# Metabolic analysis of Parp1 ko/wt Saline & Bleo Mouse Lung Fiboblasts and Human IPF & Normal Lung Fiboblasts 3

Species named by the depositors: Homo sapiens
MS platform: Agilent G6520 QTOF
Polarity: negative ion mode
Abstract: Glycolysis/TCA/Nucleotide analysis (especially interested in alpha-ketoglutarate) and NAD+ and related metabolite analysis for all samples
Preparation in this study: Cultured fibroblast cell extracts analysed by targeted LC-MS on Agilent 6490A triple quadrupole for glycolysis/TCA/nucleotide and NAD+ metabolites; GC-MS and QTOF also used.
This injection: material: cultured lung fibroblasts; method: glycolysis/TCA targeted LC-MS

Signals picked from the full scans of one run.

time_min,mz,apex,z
28.34,1046.006,5.4e2,-
28.36,174.986,9.3e2,-
28.36,272.883,7.2e2,-
28.36,265.147,7.1e2,-
28.36,312.168,5.3e2,-
28.37,994.029,6.8e2,-
28.37,236.172,5.6e2,-
28.37,366.882,4.8e2,-
28.41,271.161,7.1e2,-
28.42,171.137,1.2e3,-
28.42,257.237,6.0e2,-
28.42,186.971,5.3e2,-
28.42,112.983,4.7e2,-
28.47,435.082,9.2e2,-
28.47,248.043,8.8e2,-
28.47,693.969,5.3e2,-
28.49,234.920,1.0e3,-
28.50,325.015,7.1e2,-
28.50,236.176,5.2e2,-
28.52,253.214,7.4e2,-
28.54,325.183,1.1e3,-
28.54,284.265,8.5e2,-
28.54,364.886,6.7e2,-
28.55,332.914,8.0e2,-
28.55,331.916,4.9e2,-
28.55,286.096,4.9e2,-
28.55,274.050,4.8e2,-
28.59,287.912,7.3e2,-
28.60,116.970,9.2e2,-
28.60,314.905,7.9e2,-
28.60,212.926,5.3e2,-
28.60,968.989,5.0e2,-
28.60,1036.061,4.7e2,-
28.62,262.064,5.4e2,-
28.62,603.959,4.7e2,-
28.64,310.899,5.2e2,-
28.64,249.158,5.2e2,-
28.64,249.973,5.1e2,-
28.65,263.053,7.8e2,-
28.65,176.986,5.1e2,-
28.67,211.931,6.0e2,-
28.70,171.137,1.1e3,-
28.70,150.934,6.4e2,-
28.72,171.101,9.5e2,-
28.72,177.041,7.6e2,-
28.74,271.158,7.7e2,-
28.74,280.981,5.7e2,-
28.74,116.927,4.8e2,-
28.75,259.920,6.1e2,-
28.75,269.244,5.6e2,-
28.75,156.944,5.5e2,-
28.75,130.090,5.2e2,-
28.77,227.199,1.1e3,-
28.77,1008.004,1.0e3,-
28.77,287.911,8.4e2,-
28.77,257.922,6.8e2,-
28.77,250.038,4.8e2,-
28.77,1177.241,4.7e2,-
28.79,208.069,1.1e3,-
28.79,435.085,1.0e3,-
28.80,155.946,8.6e2,-
28.82,581.956,1.2e3,-
28.82,284.265,1.1e3,-
28.82,263.055,7.7e2,-
28.82,999.003,5.1e2,-
28.84,234.922,1.1e3,-
28.84,255.822,5.3e2,-
28.85,116.969,7.7e2,-
28.85,984.983,4.8e2,-
28.87,257.239,5.8e2,-
28.87,487.291,5.8e2,-
28.90,310.902,5.6e2,-
28.90,339.028,4.9e2,-
28.90,941.000,4.9e2,-
28.90,396.860,4.8e2,-
28.92,314.904,7.1e2,-
28.92,290.902,4.9e2,-
28.94,176.986,6.5e2,-
28.95,257.924,9.8e2,-
28.95,265.147,9.5e2,-
28.95,292.890,7.1e2,-
28.99,195.030,4.9e2,-
29.00,1034.989,7.8e2,-
29.00,272.880,7.3e2,-
29.00,994.026,6.8e2,-
29.00,211.931,5.3e2,-
29.00,989.009,4.7e2,-
29.00,313.909,4.7e2,-
29.02,263.050,7.7e2,-
29.02,1010.030,4.8e2,-
29.03,281.251,8.0e2,-
29.05,858.973,5.0e2,-
29.05,138.018,5.0e2,-
29.05,981.706,4.8e2,-
29.08,227.202,1.2e3,-
29.08,173.957,1.2e3,-
29.08,233.922,1.0e3,-
29.08,253.216,9.8e2,-
29.08,423.083,5.3e2,-
29.08,757.978,4.9e2,-
29.10,882.021,5.0e2,-
29.10,828.988,5.0e2,-
29.12,305.017,6.1e2,-
29.12,999.013,5.0e2,-
29.13,435.082,9.9e2,-
29.13,417.072,7.6e2,-
29.15,299.005,6.1e2,-
29.15,262.062,5.3e2,-
29.15,796.014,5.2e2,-
29.17,250.982,5.0e2,-
29.18,176.896,4.9e2,-
29.18,351.225,4.7e2,-
29.20,1080.007,5.1e2,-
29.23,223.023,5.3e2,-
29.25,314.909,5.4e2,-
29.27,325.017,8.0e2,-
29.27,285.044,5.1e2,-
29.28,581.956,1.2e3,-
29.28,969.005,5.5e2,-
29.28,884.004,5.4e2,-
29.28,1005.004,4.8e2,-
29.30,281.248,1.0e3,-
29.30,209.066,7.5e2,-
29.30,249.973,5.7e2,-
29.30,1177.238,4.7e2,-
29.32,330.915,1.2e3,-
29.32,299.001,8.3e2,-
29.32,284.264,6.9e2,-
29.32,260.917,4.9e2,-
29.32,211.066,4.8e2,-
29.33,121.034,8.1e2,-
29.35,287.913,6.3e2,-
29.35,276.930,4.9e2,-
29.37,234.921,8.3e2,-
29.37,253.218,7.6e2,-
29.37,116.928,6.5e2,-
29.37,130.087,6.1e2,-
29.37,113.022,4.8e2,-
29.38,271.157,7.2e2,-
29.38,195.033,6.3e2,-
29.38,211.931,4.9e2,-
29.38,332.918,4.7e2,-
29.40,257.926,6.0e2,-
29.40,249.974,5.2e2,-
29.42,255.821,5.2e2,-
29.43,233.924,1.0e3,-
29.43,116.970,1.0e3,-
29.43,347.012,5.5e2,-
29.43,330.973,5.2e2,-
29.45,284.269,1.2e3,-
29.45,152.936,5.5e2,-
29.45,150.933,5.4e2,-
29.45,262.066,4.9e2,-
29.45,417.078,4.9e2,-
29.45,470.249,4.8e2,-
29.47,325.181,8.5e2,-
29.47,314.905,6.8e2,-
29.48,241.218,1.2e3,-
29.50,272.882,6.9e2,-
29.50,253.215,5.9e2,-
29.50,257.239,5.1e2,-
29.50,999.010,4.9e2,-
29.52,234.924,7.2e2,-
29.52,250.975,5.1e2,-
29.52,286.101,4.8e2,-
29.53,298.997,6.3e2,-
29.55,325.009,6.4e2,-
29.55,941.003,5.9e2,-
29.57,269.243,7.0e2,-
29.57,709.939,6.1e2,-
29.57,884.004,5.1e2,-
29.58,196.906,5.0e2,-
29.58,112.986,4.9e2,-
29.60,305.018,8.6e2,-
29.61,171.101,1.0e3,-
29.61,259.921,4.9e2,-
29.61,223.022,4.9e2,-
29.63,417.073,6.4e2,-
29.63,234.003,5.0e2,-
29.65,257.927,6.8e2,-
29.65,969.003,6.7e2,-
29.65,487.292,5.2e2,-
29.68,336.897,1.2e3,-
29.68,209.934,1.1e3,-
29.68,195.030,5.4e2,-
29.68,113.022,5.2e2,-
29.70,174.989,9.5e2,-
29.70,265.147,7.6e2,-
29.70,357.929,5.1e2,-
29.71,1008.005,9.5e2,-
29.71,155.946,6.2e2,-
29.71,984.989,5.2e2,-
29.71,192.069,5.0e2,-
29.73,271.083,6.1e2,-
29.73,257.817,5.9e2,-
29.75,195.033,5.6e2,-
29.76,208.071,1.2e3,-
29.76,314.908,6.8e2,-
29.76,269.247,5.8e2,-
29.78,856.986,9.2e2,-
